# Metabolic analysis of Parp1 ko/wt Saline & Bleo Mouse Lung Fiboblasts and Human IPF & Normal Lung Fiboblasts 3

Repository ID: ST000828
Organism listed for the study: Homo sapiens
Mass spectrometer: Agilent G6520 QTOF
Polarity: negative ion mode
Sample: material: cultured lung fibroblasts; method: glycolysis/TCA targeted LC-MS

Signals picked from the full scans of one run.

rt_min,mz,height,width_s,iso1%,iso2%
31.84,234.922,5.8e2,16,-,-
31.84,388.818,4.4e2,26,-,-
31.85,235.182,1.0e3,4,-,-
31.85,174.990,9.2e2,81,-,-
31.85,994.028,5.5e2,22,-,-
31.87,223.022,9.1e2,16,-,-
31.87,269.243,7.0e2,11,-,-
31.87,345.085,5.3e2,18,-,-
31.87,316.062,4.5e2,32,-,-
31.89,181.003,6.4e2,7,-,-
31.90,257.922,5.6e2,11,-,-
31.90,339.026,5.0e2,9,-,-
31.92,469.942,5.9e2,9,-,-
31.92,271.157,5.8e2,6,-,-
31.92,357.926,5.7e2,12,-,-
31.92,265.144,5.5e2,5,-,-
31.92,449.099,5.2e2,27,-,-
31.94,209.067,7.4e2,15,-,-
31.94,234.001,7.1e2,11,-,-
31.94,1010.019,4.5e2,13,-,-
31.95,325.179,5.3e2,9,-,-
31.97,174.954,9.5e2,70,-,-
31.97,150.933,7.4e2,19,-,-
31.97,715.980,6.2e2,12,-,-
31.97,225.076,5.9e2,8,-,-
31.97,858.973,5.3e2,10,-,-
31.99,269.248,5.5e2,7,-,-
32.00,347.010,7.2e2,15,-,-
32.00,593.977,4.9e2,14,-,-
32.00,250.978,4.6e2,17,-,-
32.00,1006.986,4.6e2,16,-,-
32.00,882.018,4.4e2,19,-,-
32.02,336.896,7.3e2,35,-,-
32.02,423.091,5.7e2,48,-,-
32.04,257.926,6.9e2,19,-,-
32.04,339.030,6.1e2,11,-,-
32.04,608.606,5.0e2,27,-,-
32.05,325.018,8.2e2,37,-,-
32.05,151.050,6.5e2,24,-,-
32.07,177.041,6.3e2,11,-,-
32.09,725.522,6.2e2,7,-,-
32.09,1080.009,5.3e2,60,-,-
32.09,1032.001,4.8e2,17,-,-
32.09,380.988,4.5e2,10,-,-
32.10,279.234,4.4e2,5,-,-
32.12,250.037,6.1e2,7,-,-
32.12,262.064,5.9e2,18,-,-
32.12,234.921,4.8e2,6,-,-
32.14,968.997,7.0e2,53,-,-
32.14,298.999,6.8e2,8,-,-
32.14,603.953,6.7e2,29,-,-
32.14,709.934,5.7e2,5,-,-
32.14,1005.008,5.0e2,16,-,-
32.14,387.013,4.5e2,5,-,-
32.15,130.087,7.4e2,32,-,-
32.17,274.051,8.2e2,64,-,-
32.17,286.103,4.9e2,15,-,-
32.18,116.969,7.4e2,8,-,-
32.18,303.230,7.1e2,25,-,-
32.18,314.907,6.0e2,34,-,-
32.18,211.063,5.6e2,18,-,-
32.20,183.004,7.3e2,49,-,-
32.20,1034.988,6.7e2,16,-,-
32.20,271.083,6.3e2,20,-,-
32.20,858.968,5.5e2,11,-,-
32.20,197.809,4.8e2,9,-,-
32.20,1177.237,4.7e2,113,-,-
32.20,225.081,4.5e2,9,-,-
32.22,314.902,4.7e2,17,-,-
32.23,994.029,5.3e2,38,-,-
32.25,176.988,8.4e2,80,-,-
32.25,288.909,7.8e2,47,-,-
32.25,272.883,7.8e2,6,-,-
32.25,136.935,7.3e2,32,-,-
32.25,199.168,6.5e2,7,-,-
32.25,387.017,4.5e2,5,-,-
32.27,325.182,7.1e2,9,-,-
32.27,345.092,6.5e2,9,-,-
32.27,265.150,5.2e2,9,-,-
32.27,181.004,4.4e2,16,-,-
32.28,171.099,4.6e2,10,-,-
32.30,279.229,5.2e2,14,-,-
32.32,305.245,8.3e2,9,-,-
32.32,960.979,4.6e2,8,-,-
32.33,1007.994,8.4e2,13,-,-
32.33,233.923,4.6e2,51,-,-
32.38,757.976,6.9e2,81,-,-
32.38,174.990,6.8e2,17,-,-
32.38,858.979,5.5e2,8,-,-
32.38,884.015,4.5e2,11,-,-
32.40,253.219,8.0e2,8,-,-
32.40,116.072,6.1e2,26,-,-
32.42,262.058,5.9e2,7,-,-
32.42,113.021,5.2e2,58,-,-
32.42,329.092,4.9e2,11,-,-
32.43,271.156,6.7e2,30,-,-
32.43,199.168,5.5e2,7,-,-
32.45,257.921,5.9e2,7,-,-
32.47,152.932,5.8e2,26,-,-
32.47,339.028,4.8e2,12,-,-
